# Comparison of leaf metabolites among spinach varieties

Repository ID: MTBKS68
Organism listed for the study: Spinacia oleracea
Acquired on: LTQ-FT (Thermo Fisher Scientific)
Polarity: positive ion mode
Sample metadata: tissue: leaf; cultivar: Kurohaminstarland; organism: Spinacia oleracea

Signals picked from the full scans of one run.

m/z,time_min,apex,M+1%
339.642,24.91,1.8e4,-
609.264,24.91,1.3e4,-
339.655,24.91,1.3e4,-
376.045,24.91,6.4e3,-
755.332,24.94,2.4e4,-
698.772,24.94,2.4e4,-
339.644,24.94,1.8e4,-
339.652,24.94,1.5e4,-
377.041,24.98,4.3e4,13
1119.724,24.98,1.8e4,-
304.641,24.98,7.7e3,-
810.379,25.01,1.6e4,-
223.438,25.01,6.8e3,-
469.353,25.04,1.9e4,-
266.232,25.07,3.9e4,-
378.031,25.07,2.0e4,-
207.159,25.07,8.0e3,-
540.946,25.10,3.5e4,-
236.184,25.10,3.0e4,-
249.206,25.10,1.6e4,-
188.019,25.10,8.5e3,-
1120.728,25.10,8.1e3,-
679.369,25.13,1.7e4,-
507.126,25.13,1.1e4,-
378.044,25.13,3.6e3,-
693.276,25.15,1.5e4,-
382.029,25.15,1.3e4,-
811.381,25.15,8.2e3,-
771.400,25.20,2.4e4,-
612.207,25.22,1.5e4,-
394.337,25.22,1.2e4,-
556.097,25.28,5.3e4,50
1090.267,25.28,3.3e4,56
1111.186,25.28,2.9e4,-
179.043,25.31,4.8e4,-
142.097,25.31,3.2e4,-
536.622,25.31,2.2e4,-
269.060,25.31,1.1e4,-
269.068,25.31,1.1e4,-
268.559,25.34,4.1e4,38
179.042,25.34,3.0e4,-
1073.298,25.34,1.4e4,-
536.603,25.34,1.2e4,-
1145.396,25.37,4.8e4,56
269.064,25.37,3.1e4,-
1112.191,25.37,2.3e4,-
349.579,25.37,2.1e4,-
249.206,25.37,1.5e4,-
266.232,25.41,3.9e4,-
266.233,25.47,2.1e4,-
361.092,25.47,1.3e4,-
523.108,25.50,3.3e4,-
1251.560,25.50,3.2e4,-
809.395,25.50,2.7e4,-
188.019,25.50,1.1e4,-
347.076,25.50,8.6e3,-
198.185,25.50,7.8e3,-
376.034,25.59,3.8e4,-
469.353,25.59,1.8e4,-
143.118,25.59,6.9e3,-
379.038,25.67,2.8e4,-
236.184,25.67,2.7e4,-
324.207,25.67,7.4e3,-
609.299,25.67,5.7e3,-
142.097,25.70,2.1e4,-
249.206,25.70,1.1e4,-
188.019,25.70,9.7e3,-
394.341,25.73,1.2e4,-
811.378,25.76,6.5e3,-
540.946,25.80,4.0e4,-
811.918,25.80,2.4e4,-
810.933,25.83,1.0e4,-
249.206,25.88,1.4e4,-
609.263,25.88,1.2e4,-
198.185,25.88,1.1e4,-
207.159,25.88,5.5e3,-
1397.618,25.91,4.4e4,83
1119.521,25.91,2.8e4,-
731.130,25.91,2.0e4,-
718.287,25.94,5.3e4,65
1414.646,25.94,3.1e4,-
679.368,25.94,2.6e4,-
587.218,25.94,1.7e4,-
503.336,25.94,1.5e4,-
782.323,25.94,1.5e4,-
812.413,25.94,1.3e4,-
266.232,25.97,3.4e4,-
236.183,26.00,3.1e4,-
1265.577,26.04,2.4e4,-
912.513,26.04,1.4e4,-
405.209,26.04,4.4e3,-
677.352,26.07,3.9e4,-
1128.423,26.07,1.3e4,-
377.041,26.12,4.0e4,-
609.144,26.12,3.8e4,-
627.257,26.12,3.8e4,-
763.281,26.12,3.5e4,-
541.281,26.12,2.0e4,-
1060.476,26.12,1.6e4,-
1128.256,26.12,1.1e4,-
626.970,26.15,3.8e4,-
469.353,26.15,1.8e4,-
553.260,26.15,9.6e3,-
188.019,26.15,6.3e3,-
1029.261,26.19,2.6e4,-
142.097,26.19,2.4e4,-
626.827,26.19,1.8e4,-
1029.761,26.19,1.5e4,-
539.622,26.19,1.1e4,-
731.798,26.22,4.7e4,-
266.232,26.22,3.9e4,-
236.184,26.22,3.2e4,-
912.228,26.22,1.9e4,-
610.210,26.22,1.3e4,-
391.284,26.22,1.2e4,-
627.400,26.25,2.7e4,-
811.919,26.25,1.6e4,-
609.263,26.25,1.5e4,-
1263.561,26.29,2.7e4,-
809.395,26.29,1.7e4,-
188.019,26.34,6.9e3,-
379.038,26.38,2.8e4,-
1284.552,26.38,2.2e4,70
382.029,26.38,9.4e3,-
142.097,26.42,3.0e4,-
1103.525,26.42,2.9e4,-
224.185,26.42,2.6e4,-
457.330,26.42,1.3e4,-
673.281,26.46,3.4e4,-
652.266,26.46,2.7e4,69
664.791,26.46,2.3e4,63
957.468,26.46,2.3e4,74
1495.704,26.46,1.8e4,-
661.357,26.46,1.7e4,-
381.035,26.46,1.4e4,-
1380.163,26.46,1.1e4,-
207.159,26.50,2.2e4,-
377.041,26.56,3.8e4,-
987.479,26.56,2.6e4,74
912.657,26.56,2.1e4,-
679.344,26.56,7.1e3,-
825.426,26.59,4.4e4,35
266.232,26.59,3.7e4,-
626.970,26.59,3.6e4,-
1029.095,26.59,2.9e4,65
731.130,26.63,3.2e4,-
469.353,26.63,1.5e4,-
912.084,26.63,1.4e4,-
627.114,26.67,5.1e4,-
142.097,26.67,2.6e4,-
627.543,26.67,1.7e4,-
1028.928,26.70,2.1e4,-
377.041,26.74,3.8e4,-
1089.510,26.74,3.3e4,70
249.206,26.74,1.7e4,-
610.210,26.74,9.8e3,-
347.076,26.74,5.2e3,-
912.371,26.79,3.3e4,-
825.372,26.79,2.4e4,-
912.229,26.79,1.9e4,-
649.394,26.79,1.4e4,-
548.725,26.79,1.4e4,-
825.409,26.79,1.2e4,-
1004.470,26.83,5.1e4,56
533.711,26.83,3.0e4,-
825.352,26.83,3.0e4,51
1103.525,26.86,2.9e4,-
1018.449,26.86,2.9e4,51
142.097,26.86,2.3e4,-
912.802,26.86,1.4e4,-
731.437,26.86,7.3e3,-
1235.567,26.90,5.5e4,68
1029.429,26.90,2.9e4,-
394.335,26.90,1.3e4,-
198.185,26.90,1.3e4,-
609.299,26.90,7.5e3,-
839.351,26.93,1.6e4,-
236.184,26.96,3.2e4,-
540.066,27.01,3.6e4,45
706.542,27.01,1.7e4,-
173.698,27.01,1.5e4,-
522.081,27.04,5.4e4,14
260.542,27.04,4.7e4,-
260.548,27.04,4.5e4,51
260.544,27.04,3.2e4,-
142.097,27.04,2.8e4,-
173.696,27.04,8.6e3,-
261.052,27.04,5.7e3,-
377.041,27.07,4.8e4,-
260.550,27.07,3.8e4,-
376.042,27.07,2.3e4,-
520.592,27.07,1.7e4,-
759.400,27.10,3.9e4,-
376.034,27.13,3.3e4,-
236.184,27.13,3.1e4,-
731.464,27.15,3.1e4,-
809.395,27.15,1.5e4,-
487.341,27.18,4.2e4,-
518.724,27.18,1.9e4,-
379.038,27.23,3.3e4,-
